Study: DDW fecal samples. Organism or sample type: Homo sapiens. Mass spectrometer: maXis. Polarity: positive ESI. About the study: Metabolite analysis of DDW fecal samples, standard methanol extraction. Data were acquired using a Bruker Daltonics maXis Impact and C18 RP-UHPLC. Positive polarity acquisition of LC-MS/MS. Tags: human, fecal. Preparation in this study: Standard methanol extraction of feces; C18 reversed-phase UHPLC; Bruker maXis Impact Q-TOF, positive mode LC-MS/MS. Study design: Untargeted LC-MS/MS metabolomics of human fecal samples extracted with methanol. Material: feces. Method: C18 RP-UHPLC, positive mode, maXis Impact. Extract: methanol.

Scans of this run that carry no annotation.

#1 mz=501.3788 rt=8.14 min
501.3797 100
498.2752 33
499.2848 6
499.3453 3

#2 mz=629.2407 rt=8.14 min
629.2384 100
261.1090 24
409.1286 20
507.2043 10
410.1303 9
428.3655 6
163.0783 5
105.0322 4
262.1133 4

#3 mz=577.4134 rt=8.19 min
397.3488 100
398.3521 29
575.4149 11
399.3533 6
303.1817 5
415.3571 3
163.1102 3

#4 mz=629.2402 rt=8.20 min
629.2369 100
261.1095 37
409.1274 27
507.2046 8
262.1167 6
410.1212 4
508.2080 4
287.0908 4
189.0179 2

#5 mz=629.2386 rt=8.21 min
629.2383 100
261.1122 35
409.1271 32
507.2023 15
410.1312 9
508.2093 6
262.1180 5
385.1671 4
189.0208 4
287.0911 3

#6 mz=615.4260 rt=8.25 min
615.4260 100
477.9833 3

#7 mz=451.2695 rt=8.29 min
451.2688 100
395.2040 13
233.1543 5

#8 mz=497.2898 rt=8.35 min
497.2920 100
495.3474 12
477.3340 10
154.0872 8
142.0854 5
495.2606 5

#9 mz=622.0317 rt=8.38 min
622.0319 100
540.0084 13
477.9907 5
558.0187 4
393.9720 3
475.9957 3
455.9877 3
413.9791 2
415.9742 2
331.9557 1
541.0115 1
351.9609 1
289.9457 1
353.9582 1
457.9846 1
373.9661 1
395.9680 1
329.9589 1
559.0246 1
291.9393 1
478.9890 1

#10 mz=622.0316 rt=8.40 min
622.0316 100
540.0077 12
477.9901 4
558.0193 4
393.9714 3
475.9953 3
455.9887 2
415.9755 2
413.9792 2
541.0106 1
351.9623 1
331.9539 1
353.9548 1
457.9841 1
289.9425 1
559.0231 1
478.9904 1
373.9641 1
291.9413 1
333.9507 1

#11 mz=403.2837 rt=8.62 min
403.2834 100
171.1372 13
386.3475 2
312.3017 2
255.2105 2
311.2976 2
148.9628 2
321.2801 2
135.1182 1
125.0210 1

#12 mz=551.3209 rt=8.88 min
551.3204 100
449.2525 11
477.2476 11
495.2583 5
451.2708 4
496.2576 3
450.2528 2
421.1807 2
549.2603 2
452.2713 2
478.2498 2
313.2043 1
331.2141 1
393.1884 1
549.3729 1
479.2489 1
349.2271 1
521.2617 1
548.3723 1
259.1524 1
395.2023 1

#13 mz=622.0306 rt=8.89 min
622.0303 100
540.0068 12
477.9899 4
558.0181 4
475.9944 3
393.9712 2
455.9875 2
415.9731 2
413.9773 2
541.0116 1
331.9535 1
351.9583 1
289.9448 1
478.9925 1
457.9863 1
353.9558 1
395.9641 1
559.0204 1

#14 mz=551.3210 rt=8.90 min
551.3217 100
477.2493 11
449.2513 11
495.2621 7
451.2663 5
223.0644 4
450.2553 4
549.2451 4
549.3555 3
355.0630 3
299.0559 3
523.2812 2
393.1913 2
225.0464 2

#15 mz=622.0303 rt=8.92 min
622.0303 100
540.0074 13
477.9920 5
558.0187 4
393.9727 3
475.9962 2
455.9886 2
413.9776 2
415.9735 2
541.0105 2
331.9544 1
351.9599 1
289.9429 1
353.9579 1
457.9839 1
559.0219 1
291.9377 1

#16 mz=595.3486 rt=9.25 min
595.3469 100
539.2847 14
465.2118 3
540.2912 3
593.3981 2
210.1856 2

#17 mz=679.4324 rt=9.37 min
679.4380 100
677.4227 15
505.3496 11
423.1983 8
538.5161 6
506.3561 6
491.3355 5

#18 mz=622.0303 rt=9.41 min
622.0305 100
540.0071 12
477.9905 4
558.0166 4
475.9938 3
455.9873 3
393.9720 2
415.9723 2
413.9763 2
541.0114 1
331.9545 1
457.9852 1
351.9613 1
559.0202 1
289.9434 1
395.9667 1
291.9369 1
373.9664 1
353.9550 1
125.9918 1

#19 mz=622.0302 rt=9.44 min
622.0302 100
540.0069 12
477.9897 5
558.0172 5
475.9945 3
393.9707 2
455.9871 2
413.9776 2
415.9733 2
331.9547 1
541.0104 1
351.9607 1
289.9424 1
457.9833 1
478.9879 1
353.9552 1

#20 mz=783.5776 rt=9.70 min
393.2995 100
413.2682 67
394.3005 25
414.2699 25
184.0725 10
301.1407 6
415.2689 3

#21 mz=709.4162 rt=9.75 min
709.4155 100
707.4002 23
653.3555 8
651.3401 5
566.5516 4
579.2744 4
654.3594 2
567.5613 2
707.4838 2
580.2811 2
597.2943 2
652.3358 2
577.2691 1
694.5737 1
551.2885 1

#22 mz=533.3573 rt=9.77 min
264.2692 100
138.0544 61
265.2722 20
144.0645 19
282.2831 17
126.0552 12
520.5079 12
252.2675 11
168.0660 8
186.0742 7
204.0874 6
139.0579 6
531.3680 4
502.4938 4
98.0593 3
187.0806 3
490.5027 3
127.0381 3
256.2650 3
253.2697 3
109.0297 3
266.2874 3
521.5147 2
97.0998 2
145.0983 2

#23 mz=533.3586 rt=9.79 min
264.2686 100
138.0548 35
282.2804 26
265.2734 19
168.0647 16
144.0626 10
126.0538 9
252.2669 9
133.1027 8
531.3765 7
145.0995 4
145.0667 4
256.2635 4
283.2825 4
171.1196 4

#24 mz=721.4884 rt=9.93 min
721.4901 100
437.2182 15
719.4744 14
533.3817 13
534.3933 9
620.5298 7
109.1013 6
282.2804 6
621.5471 5
184.0766 5
171.0156 5
211.0975 5
605.5485 4

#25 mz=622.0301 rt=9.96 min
622.0300 100
540.0062 12
477.9904 5
558.0178 4
475.9943 3
455.9886 2
393.9710 2
415.9733 2
413.9769 2
541.0086 2
331.9546 2
351.9598 1
289.9439 1
457.9842 1
559.0186 1
395.9684 1
478.9919 1
353.9540 1
333.9485 1
373.9660 1
287.9485 1

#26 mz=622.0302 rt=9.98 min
622.0298 100
540.0068 12
477.9898 5
558.0179 4
475.9937 3
393.9711 2
455.9884 2
415.9725 2
413.9769 2
541.0079 1
331.9547 1
351.9594 1
457.9837 1
478.9886 1
289.9438 1
353.9557 1
395.9670 1
291.9391 1

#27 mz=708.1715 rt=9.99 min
708.1708 100
301.0584 2
299.0604 2
564.5430 2
566.5475 2
357.0688 2
355.0726 2
694.5942 2
705.4811 2
356.0646 2
223.0612 2
704.6193 2
358.0695 2
359.0628 1
360.0236 1
300.0575 1
373.0979 1
705.6118 1
362.0309 1

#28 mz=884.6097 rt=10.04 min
884.6083 100
184.0719 2
264.2761 2
471.3127 2
605.5493 1
607.2583 1
606.5554 1

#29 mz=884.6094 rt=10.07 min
884.6100 100
184.0749 6
605.5555 3
538.5247 3
606.5491 2
539.5339 2
441.2929 2
557.5294 2
471.3070 2
465.3683 1
469.3700 1

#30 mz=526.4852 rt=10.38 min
236.2373 100
224.2395 23
237.2394 17
254.2444 8
264.2727 8
523.6000 5

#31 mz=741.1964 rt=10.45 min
299.0617 100
359.0285 62
262.2529 40
149.0441 38
167.0555 35
300.0629 33
239.0950 31
225.0435 27
415.0369 27
360.0285 22
281.0496 21
355.0694 20
361.0258 16
301.0592 14
344.9750 14
285.0093 12
429.0896 12
416.0348 11
341.0192 10
221.0834 8
73.0472 8
562.5209 7
503.1080 7
263.2546 7
282.0514 7
544.5114 7
280.2657 6
417.0325 6
356.0682 6
240.0957 6
326.9651 6
147.0649 6
226.0412 6
283.0454 5
250.2557 5
207.0323 5

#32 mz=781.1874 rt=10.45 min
781.1895 100
357.0667 8
355.0719 8
356.0718 4
223.0624 4
299.0595 4
300.0612 3
360.0278 3
285.0119 3
371.0988 2
301.0567 2
359.0301 2
373.0949 2
361.0286 2
372.1027 2
167.0555 2
302.0589 2
358.0739 2
281.0507 2
287.0082 2
286.0047 2
432.0908 1
337.1205 1
227.0388 1
429.0797 1

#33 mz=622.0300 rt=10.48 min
622.0302 100
540.0065 12
477.9904 5
558.0179 4
475.9947 3
393.9716 3
455.9878 2
415.9731 2
413.9774 1
541.0104 1
331.9535 1
351.9608 1
457.9825 1
289.9417 1
353.9549 1
395.9690 1
559.0217 1
478.9870 1

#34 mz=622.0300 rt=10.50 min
622.0301 100
540.0065 12
477.9897 5
558.0169 4
475.9949 3
393.9711 3
455.9874 2
413.9776 2
541.0093 2
415.9716 2
331.9540 1
351.9593 1
289.9414 1
457.9821 1
373.9630 1
559.0197 1
353.9570 1
478.9899 1
287.9466 1

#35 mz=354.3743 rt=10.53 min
354.3746 100
102.0913 4
256.2673 3

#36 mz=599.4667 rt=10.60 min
411.3636 100
412.3654 39
317.1714 24
413.3685 5
315.1609 5
318.1747 4
558.0217 3
597.3051 3

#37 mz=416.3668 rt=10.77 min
151.0749 100
416.3660 29
191.1068 21
150.0672 21
152.0800 17
177.0909 8
123.0798 4
122.0705 3
205.1221 3
164.0833 3
192.1096 2
165.0902 2

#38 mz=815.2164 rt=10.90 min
355.0703 100
299.0610 72
239.0946 52
359.0294 36
356.0706 33
285.0099 31
225.0424 24
167.0556 23
149.0442 21
357.0679 21
300.0627 20
415.0359 16
281.0505 14
221.0844 11
418.9974 11
240.0957 10
344.9752 10
301.0581 10
429.0894 9
360.0271 9
416.0357 8
226.0447 8
286.0101 7
341.0172 7
361.0237 7
147.0652 7
417.0356 7
287.0071 6
400.9852 6
241.0927 6
168.0550 6
73.0475 6
420.0013 5
282.0526 5
267.0003 5
373.0808 5

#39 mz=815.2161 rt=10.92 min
355.0699 100
239.0951 75
299.0618 70
285.0098 51
356.0720 46
359.0269 36
149.0449 30
167.0550 24
225.0449 24
300.0613 24
357.0661 23
415.0371 22
240.0949 17
360.0266 16
281.0506 14
221.0844 14
301.0606 13
418.9925 12
373.0832 10
429.0909 8
286.0117 8
282.0528 7
344.9785 7
73.0468 7
226.0433 7
416.0338 6
341.0216 6
417.0340 6
283.0515 6
361.0263 6
147.0653 6
400.9842 5
358.0653 5
266.9948 5
430.0822 5
303.0220 5

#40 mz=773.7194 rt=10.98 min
369.3509 100
262.2529 55
387.3625 38
370.3548 33
572.5420 20
263.2561 14
590.5505 11
135.1178 11
161.1316 11
147.1147 10
388.3683 10
573.5451 9
250.2530 9
591.5556 9
280.2642 8
243.2090 8
175.1481 8
193.1951 7
560.5417 7
189.1654 5
217.1949 5
203.1832 5
149.1317 5
574.5573 5
371.3598 5
233.2247 5
215.1788 5
752.6066 5
753.6077 4
121.1016 4
207.2100 4
229.1950 4
245.2272 3
273.2576 3
133.1009 3
151.1467 3
